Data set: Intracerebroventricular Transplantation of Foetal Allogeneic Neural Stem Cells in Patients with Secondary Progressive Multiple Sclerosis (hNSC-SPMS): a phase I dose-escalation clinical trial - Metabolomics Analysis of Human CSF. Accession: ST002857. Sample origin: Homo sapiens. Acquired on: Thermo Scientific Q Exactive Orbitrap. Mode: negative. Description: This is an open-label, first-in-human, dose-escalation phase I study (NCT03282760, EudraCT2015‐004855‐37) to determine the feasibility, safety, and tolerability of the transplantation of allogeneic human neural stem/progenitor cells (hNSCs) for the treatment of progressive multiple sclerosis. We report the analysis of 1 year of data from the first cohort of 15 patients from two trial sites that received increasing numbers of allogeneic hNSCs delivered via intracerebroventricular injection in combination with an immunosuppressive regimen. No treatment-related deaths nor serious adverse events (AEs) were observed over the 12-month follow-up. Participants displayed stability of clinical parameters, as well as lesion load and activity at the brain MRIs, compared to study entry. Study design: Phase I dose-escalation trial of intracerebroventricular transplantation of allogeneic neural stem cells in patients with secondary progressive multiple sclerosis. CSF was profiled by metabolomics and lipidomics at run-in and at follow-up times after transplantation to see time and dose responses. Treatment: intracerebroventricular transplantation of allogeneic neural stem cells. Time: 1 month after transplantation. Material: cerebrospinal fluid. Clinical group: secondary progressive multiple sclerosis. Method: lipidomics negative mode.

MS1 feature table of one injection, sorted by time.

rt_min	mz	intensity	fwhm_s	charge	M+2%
0.87	221.0929	1.1e4	26	-	-
0.87	271.1203	9.2e3	4	-	-
0.87	333.1935	8.6e3	7	-	-
0.87	277.1309	8.5e3	4	-	-
0.87	184.1084	1.7e4	43	-	-
0.87	320.1982	1.0e4	20	-	-
0.87	303.1829	1.0e4	9	-	-
0.87	200.0930	9.8e3	25	-	-
0.87	188.0925	7.5e3	3	-	-
0.88	150.0663	1.1e5	57	1	-
0.88	207.0771	9.8e3	7	-	-
0.88	200.9033	9.7e3	12	-	-
0.88	227.0219	9.7e3	4	-	-
0.88	216.0888	8.8e3	3	-	-
0.88	204.9399	8.5e3	12	-	-
0.89	137.0710	1.1e5	45	-	-
0.89	215.0933	2.9e4	52	-	-
0.89	160.0871	1.5e4	31	-	-
0.89	231.1137	1.1e4	25	-	-
0.89	215.1399	9.9e3	29	-	-
0.89	299.1515	9.6e3	3	-	-
0.89	203.0821	9.5e3	13	-	-
0.89	163.0504	9.4e3	13	-	-
0.89	199.0979	7.2e3	6	-	-
0.90	237.8711	1.1e4	21	-	-
0.90	257.2398	1.0e4	3	-	-
0.90	285.1359	9.1e3	8	-	-
0.90	246.1008	8.6e3	4	-	-
0.91	310.1776	1.3e4	38	-	-
0.91	524.1357	9.1e3	6	-	-
0.91	169.0861	8.3e3	3	-	-
0.91	242.1509	8.2e3	3	-	-
0.91	281.2489	8.0e3	4	-	-
0.91	595.1214	7.6e3	2	-	-
0.92	144.0557	2.2e4	46	-	-
0.92	160.0970	1.4e4	56	-	-
0.92	293.1762	1.0e4	4	-	-
0.92	308.1983	9.3e3	12	-	-
0.92	146.0350	8.1e3	5	-	-
0.92	300.1469	7.9e3	5	-	-
0.92	522.0834	7.1e3	4	-	-
0.93	281.1874	1.1e4	15	-	-
0.93	187.0619	9.4e3	17	-	-
0.93	295.1666	7.5e3	4	-	-
0.94	257.1407	1.1e4	26	-	-
0.94	234.8720	1.0e4	14	-	-
0.94	272.1514	9.9e3	22	-	-
0.94	148.0870	8.5e3	5	-	-
0.94	142.0499	8.4e3	9	-	-
0.94	172.0618	8.7e3	4	-	-
0.94	218.9988	8.6e3	2	-	-
0.94	265.1309	8.4e3	10	-	-
0.94	297.1822	8.2e3	5	-	-
0.94	208.1168	7.4e3	5	-	-
0.95	237.0439	1.2e4	16	-	-
0.95	201.1029	8.9e3	11	-	-
0.95	447.0825	8.6e3	10	-	-
0.95	194.9812	8.1e3	7	-	-
0.95	128.0341	7.5e3	7	-	-
0.95	323.1728	7.4e3	5	-	-
0.96	303.1829	9.3e3	6	-	-
0.96	177.0855	7.9e3	9	-	-
0.96	143.0452	7.1e4	43	-	-
0.96	296.1617	1.3e4	37	-	-
0.96	232.1553	9.0e3	10	-	-
0.96	129.0446	6.5e3	3	-	-
0.97	247.1451	9.7e3	13	-	-
0.97	242.1509	9.6e3	7	-	-
0.98	213.1241	2.3e4	45	-	-
0.98	277.1561	1.2e4	8	-	-
0.98	210.1326	1.1e4	12	-	-
0.98	257.2398	9.5e3	3	-	-
0.98	288.1820	9.5e3	22	-	-
0.98	210.0880	8.5e3	2	-	-
0.99	213.0778	7.4e3	4	-	-
1.00	184.0095	1.3e4	34	-	-
1.00	441.0179	8.4e3	7	-	-
1.00	227.0219	8.3e3	5	-	-
1.00	175.1333	7.2e3	2	-	-
1.01	240.8706	1.6e4	27	-	-
1.01	315.1927	1.3e4	15	-	-
1.01	229.1190	9.1e3	8	-	-
1.01	202.1444	8.1e3	7	-	-
1.01	285.1359	6.8e3	4	-	-
1.01	304.1671	9.9e3	22	-	-
1.01	190.0617	7.6e3	5	-	-
1.01	295.1667	7.2e3	3	-	-
1.02	137.0345	8.7e3	9	-	-
1.03	226.9868	4.4e4	7	-	-
1.03	148.0758	3.5e4	42	-	-
1.03	377.0584	2.5e4	6	-	-
1.03	223.1336	1.2e4	6	-	-
1.03	281.2489	9.3e3	4	-	-
1.03	222.0883	8.8e3	5	-	-
1.03	172.0509	8.6e3	12	-	-
1.03	341.2085	8.6e3	6	-	-
1.04	219.0070	1.6e4	34	-	-
1.04	237.9925	1.0e4	8	-	-
1.04	274.1315	7.5e3	2	-	-
1.04	466.1122	7.1e3	5	-	-
1.04	210.0881	6.9e3	2	-	-
1.04	320.0338	8.1e3	3	-	-
1.04	136.0393	6.9e3	5	-	-
1.05	255.0547	1.7e4	7	-	-
1.05	241.1193	1.4e4	39	-	-
1.05	399.0403	1.2e4	5	-	-
1.05	282.9952	9.2e3	2	-	-
1.06	301.0058	1.6e4	7	-	-
1.06	208.9499	1.4e4	15	-	-
1.06	374.9924	1.2e4	12	-	-
1.07	159.0140	3.0e4	48	-	-
1.07	270.2158	1.2e4	13	-	-
1.07	244.1554	9.5e3	12	-	-
1.07	261.1453	9.1e3	5	-	-
1.07	189.0067	7.0e3	4	-	-
1.07	313.1774	9.6e3	6	-	-
1.07	130.0861	8.9e3	8	-	-
1.07	169.0861	8.4e3	7	-	-
1.07	194.0817	7.6e3	5	-	-
1.08	242.1397	1.3e4	34	-	-
1.08	177.9675	1.0e4	11	-	-
1.09	235.9785	2.1e4	35	-	-
1.09	191.1184	1.1e4	34	-	-
1.09	199.0977	1.1e4	4	-	-
1.09	200.1733	1.1e4	8	-	-
1.09	174.9917	4.4e4	54	-	-
1.09	294.1826	1.7e4	40	-	-
1.09	151.0603	9.1e3	6	-	-
1.11	190.0979	9.0e4	81	-	-
1.11	140.0705	8.4e4	2	-	-
1.11	130.0399	4.4e4	57	-	-
1.11	177.1025	3.7e4	94	-	-
1.11	507.1212	2.8e4	35	-	-
1.11	251.1402	2.8e4	41	-	-
1.11	177.0662	2.3e4	62	-	-
1.11	308.1619	2.1e4	55	-	-
1.11	143.0815	1.4e4	41	-	-
1.11	378.9841	1.3e4	5	-	-
1.11	129.0544	1.1e4	9	-	-
1.11	128.0341	8.8e3	5	-	-
1.11	261.0417	6.9e4	5	-	-
1.11	154.0864	6.6e4	46	-	-
1.11	223.1202	5.5e4	5	-	-
1.11	205.0977	4.3e4	59	-	-
1.11	175.0869	3.2e4	60	-	-
1.11	204.9034	2.7e4	40	-	-
1.11	237.0435	2.1e4	11	-	-
1.11	267.1354	1.7e4	40	-	-
1.11	264.1718	1.7e4	8	-	-
1.11	403.0530	1.7e4	5	-	-
1.11	146.0813	1.6e4	48	-	-
1.11	168.0018	1.6e4	11	-	-
1.11	202.9029	1.6e4	52	-	-
1.11	258.1358	1.5e4	4	-	-
1.11	174.9538	1.4e4	10	-	-
1.11	135.0440	1.3e4	14	-	-
1.11	595.1216	1.3e4	9	-	-
1.11	158.0352	1.2e4	13	-	-
1.12	163.0868	9.9e4	59	-	-
1.12	211.1085	6.8e4	112	-	-
1.12	234.1247	5.3e4	61	-	-
1.12	242.0384	4.9e4	6	-	-
1.12	355.9986	4.3e4	3	-	-
1.12	255.1350	4.0e4	57	-	-
1.12	199.1083	2.7e4	10	-	-
1.12	224.1283	2.6e4	9	-	-
1.12	194.9051	2.3e4	41	-	-
1.12	195.0771	1.9e4	52	-	-
1.12	134.0712	1.6e4	42	-	-
1.12	186.0664	1.4e4	9	-	-
1.12	141.0521	1.2e4	5	-	-
1.12	176.9593	1.2e4	8	-	-
1.12	153.1023	1.0e5	55	-	-
1.12	181.0975	8.3e4	117	1	17
1.12	188.0823	5.9e4	59	-	-
1.12	225.1242	4.4e4	60	-	-
1.12	135.0553	3.7e4	48	-	-
1.12	180.1135	2.9e4	43	-	-
1.12	255.1963	2.2e4	35	-	-
1.12	150.0550	2.2e4	33	-	-
1.12	273.1360	2.1e4	55	-	-
1.12	166.9928	2.1e4	13	-	-
1.12	173.0924	1.9e4	10	-	-
1.12	170.0927	1.9e4	46	-	-
1.12	254.1509	1.9e4	16	-	-
1.12	400.9451	1.8e4	7	-	-
1.12	167.1180	1.8e4	29	-	-
1.12	182.1176	1.6e4	24	-	-
1.12	235.1089	1.4e4	51	-	-
1.12	194.9814	1.0e4	8	-	-
1.13	236.1401	7.0e4	93	-	-
1.13	192.1137	5.9e4	78	-	-
1.13	284.1619	3.9e4	10	-	-
1.13	161.0711	3.5e4	58	-	-
1.13	280.1668	2.4e4	61	-	-
1.13	277.1667	2.3e4	8	-	-
1.13	215.0092	2.2e4	10	-	-
1.13	201.9038	2.0e4	51	-	-
1.13	126.9036	1.1e4	3	-	-
1.14	207.1134	6.8e4	97	-	-
1.14	275.1144	3.4e4	22	-	-
1.14	227.1399	2.5e4	61	-	-
1.14	226.1195	2.3e4	5	-	-
1.14	206.1293	2.1e4	56	-	-
1.14	276.1714	1.9e4	11	-	-
1.14	745.1393	1.8e4	22	-	-
1.14	322.1774	1.7e4	2	-	-
1.14	142.0863	1.2e4	37	-	-
1.14	194.1297	1.2e4	5	-	-
1.14	186.1573	1.0e4	6	-	-
1.14	175.1333	9.0e3	6	-	-
1.14	201.0614	2.7e4	21	-	-
1.14	210.1129	2.4e4	28	-	-
1.14	274.1565	2.0e4	54	-	-
1.14	212.1403	1.9e4	11	-	-
1.14	194.0815	1.5e4	12	-	-
1.14	154.1057	1.3e4	26	-	-
1.14	462.1404	1.0e4	4	-	-
1.15	143.0451	7.7e4	13	-	-
1.15	248.1406	6.8e4	66	-	-
1.15	223.3798	5.8e4	2	-	-
1.15	355.0008	1.9e4	8	-	-
1.15	297.2438	1.7e4	13	-	-
1.15	299.0512	1.6e4	7	-	-
1.15	306.1824	1.6e4	8	-	-
1.15	239.1639	1.4e4	4	-	-
1.15	298.1767	1.3e4	3	-	-
1.15	138.0743	1.2e4	38	-	-
1.15	305.0312	1.2e4	3	-	-
1.16	146.9649	5.5e4	16	-	-
1.16	131.0603	2.4e4	55	-	-
1.16	231.1344	2.4e4	47	-	-
1.16	174.1127	2.2e4	15	-	-
1.16	189.9786	1.9e4	13	-	-
1.16	268.1664	1.5e4	4	-	-
1.16	176.0919	1.3e4	9	-	-
1.16	241.1097	1.2e4	4	-	-
1.16	261.0992	1.2e4	2	-	-
1.16	191.1008	1.1e4	2	-	-
1.16	161.0820	1.0e4	2	-	-
1.16	136.0392	9.8e3	6	-	-
1.16	168.0657	2.7e4	11	-	-
1.16	154.0500	1.7e4	53	-	-
1.16	184.1167	1.4e4	7	-	-
1.16	177.9675	1.2e4	9	-	-
1.16	188.0043	8.2e3	2	-	-
1.17	222.9367	4.7e4	6	-	-
1.17	282.9947	1.3e4	7	-	-
1.17	233.1397	1.1e4	4	-	-
1.17	218.1040	9.3e3	6	-	-
1.18	165.0660	5.1e4	65	-	-
1.18	446.0848	1.9e4	4	-	-
1.18	284.0306	1.8e4	7	-	-
1.18	296.1614	1.7e4	2	-	-
1.18	245.1404	1.5e4	6	-	-
1.18	191.1281	1.4e4	5	-	-
1.18	292.1669	1.7e4	12	-	-
1.18	155.0605	1.1e4	7	-	-
1.18	139.0752	1.1e4	4	-	-
1.19	223.1226	4.6e4	4	-	-
1.19	301.0056	3.0e4	7	-	-
1.19	212.0751	1.5e4	4	-	-
1.19	165.0853	1.3e4	7	-	-
1.19	131.0352	1.2e4	8	-	-
1.19	179.0557	1.1e4	4	-	-
1.19	313.1775	1.1e4	5	-	-
1.19	217.0986	1.1e4	3	-	-
1.19	127.0000	9.6e3	15	-	-
1.20	237.1362	1.7e4	12	-	-
1.20	223.1327	1.5e4	5	-	-
1.20	134.0600	1.3e4	39	-	-
1.20	163.0503	1.0e4	5	-	-
1.20	209.1290	6.7e4	119	-	-
1.20	294.1825	2.1e4	7	-	-
1.20	200.1283	1.7e4	11	-	-
1.20	320.1979	1.5e4	5	-	-
1.20	221.0665	1.2e4	5	-	-
1.20	160.0871	9.1e3	6	-	-
1.20	447.0835	8.7e3	3	-	-
1.21	180.1022	3.5e4	115	-	-
1.21	132.0443	2.0e4	50	-	-
1.21	231.1134	1.3e4	6	-	-
1.21	283.0492	1.3e4	4	-	-
1.21	422.8507	6.9e3	2	-	-
1.22	189.1239	1.2e4	6	-	-
1.22	231.1431	1.2e4	5	-	-
1.22	524.1347	1.1e4	4	-	-
1.22	191.1008	9.5e3	2	-	-
1.23	222.9336	3.6e4	4	-	-
1.23	240.1357	1.6e4	10	-	-
1.23	218.0937	1.6e4	10	-	-
1.23	240.8705	1.2e4	3	-	-
1.23	201.1029	1.2e4	7	-	-
1.23	226.1078	1.1e4	3	-	-
1.23	387.0264	1.1e4	6	-	-
1.24	251.1510	1.6e4	7	-	-
1.24	204.0777	1.4e4	3	-	-
1.24	265.1309	1.4e4	3	-	-
1.24	270.2153	1.4e4	5	-	-
1.24	185.0823	1.1e4	6	-	-
1.25	223.6815	3.3e4	7	-	-
1.25	267.1355	1.9e4	13	-	-
1.25	160.9345	1.6e4	36	-	-
1.25	499.0902	1.2e4	5	-	-
1.25	241.1193	1.2e4	7	-	-
1.25	128.0339	9.7e3	6	-	-
1.25	224.1029	8.8e3	5	-	-
1.25	248.0794	4.7e4	17	-	-
1.25	257.1509	2.5e4	59	-	-
1.25	264.1716	2.2e4	11	-	-
1.25	238.9899	1.8e4	7	-	-
1.25	229.1560	1.3e4	3	-	-
1.25	296.1612	1.3e4	2	-	-
1.25	282.1463	1.2e4	5	-	-
1.25	178.0867	1.0e4	16	-	-
1.26	203.0289	5.0e4	52	-	-
1.26	224.6766	1.5e4	5	-	-
1.26	341.2079	1.1e4	4	-	-
1.26	294.1457	1.0e4	5	-	-
1.26	466.1118	9.8e3	4	-	-
1.27	239.4442	1.0e5	4	1	10
1.27	238.6781	4.6e4	3	-	-
1.27	158.9381	3.9e4	82	-	-
1.27	225.3766	3.4e4	5	-	-
1.27	201.3218	2.2e4	4	-	-
1.27	226.1196	1.8e4	7	-	-
1.27	217.3360	1.3e4	3	-	-
1.27	209.0670	1.5e4	6	-	-
1.27	317.0040	1.1e4	5	-	-
1.27	595.1206	9.9e3	5	-	-
1.27	247.1443	9.7e3	4	-	-
1.27	392.9656	9.0e3	5	-	-
1.28	214.1444	2.2e4	22	-	-
1.28	149.0598	1.1e4	11	-	-
1.28	298.1769	1.0e4	3	-	-
1.28	319.0416	9.9e3	2	-	-
1.28	301.1440	9.7e3	2	-	-
1.28	159.9381	8.3e3	2	-	-
1.29	140.0706	8.6e4	13	-	-
1.29	224.3774	5.5e4	5	-	-
1.29	185.0925	3.0e4	67	-	-
1.29	224.6718	2.6e4	5	-	-
1.29	156.1020	1.8e4	21	-	-
1.29	200.7267	1.4e4	3	-	-
1.29	194.1297	1.0e4	4	-	-
1.29	153.1022	8.1e4	2	-	-
1.29	197.0927	4.1e4	80	-	-
1.29	164.0900	9.8e3	6	-	-
1.29	158.1256	8.2e3	4	-	-
1.30	251.1399	2.8e4	15	-	-
1.30	200.1731	1.8e4	10	-	-
1.30	498.0927	1.5e4	2	-	-
1.30	185.0818	7.4e3	4	-	-
1.31	216.1236	2.6e4	55	-	-
1.31	447.0645	1.9e4	29	-	-
1.31	255.1718	1.8e4	12	-	-
1.31	268.1666	1.7e4	5	-	-
1.31	218.9987	1.6e4	11	-	-
1.31	252.1718	1.4e4	4	-	-
1.31	217.0986	1.0e4	4	-	-
1.31	238.1197	1.9e4	10	-	-
1.31	281.1873	1.5e4	10	-	-
1.32	262.1560	4.3e4	84	-	-
1.32	138.0549	3.3e4	61	-	-
1.32	209.0931	2.6e4	9	-	-
1.32	225.1602	2.4e4	46	-	-
1.32	288.1817	1.7e4	8	-	-
1.32	192.1022	1.7e4	54	-	-
1.32	208.0968	1.1e4	7	-	-
1.32	197.1538	9.9e3	4	-	-
1.32	129.0909	6.8e3	6	-	-
1.32	143.0451	1.0e5	10	-	-
1.32	153.1022	9.7e4	11	-	-
1.32	197.1291	6.1e4	59	-	-
1.32	212.1287	4.3e4	13	-	-
1.32	260.1408	3.5e4	21	-	-
1.32	170.0814	3.0e4	67	-	-
1.32	157.0609	2.5e4	5	-	-
1.32	236.1043	2.2e4	8	-	-
1.32	279.1719	2.2e4	15	-	-
1.32	289.1668	2.2e4	13	-	-
1.32	327.1929	2.1e4	6	-	-
1.32	245.1508	2.0e4	32	-	-
1.32	284.1699	1.8e4	13	-	-
1.32	263.1401	1.8e4	6	-	-
1.32	160.0871	1.6e4	8	-	-
1.32	133.0759	1.6e4	6	-	-
1.32	360.0167	1.6e4	13	-	-
1.32	170.0926	1.6e4	5	-	-
1.32	185.1285	1.6e4	13	-	-
1.32	158.0351	1.5e4	6	-	-
1.32	141.0737	1.1e4	6	-	-
1.32	184.1168	1.0e4	4	-	-
1.32	131.0347	7.6e3	3	-	-
1.33	393.9629	2.0e4	11	-	-
1.33	306.1822	1.9e4	10	-	-
1.33	356.9967	1.4e4	5	-	-
1.33	187.0977	9.0e3	4	-	-
1.34	473.2187	1.7e4	2	-	-
1.34	177.9675	1.5e4	8	-	-
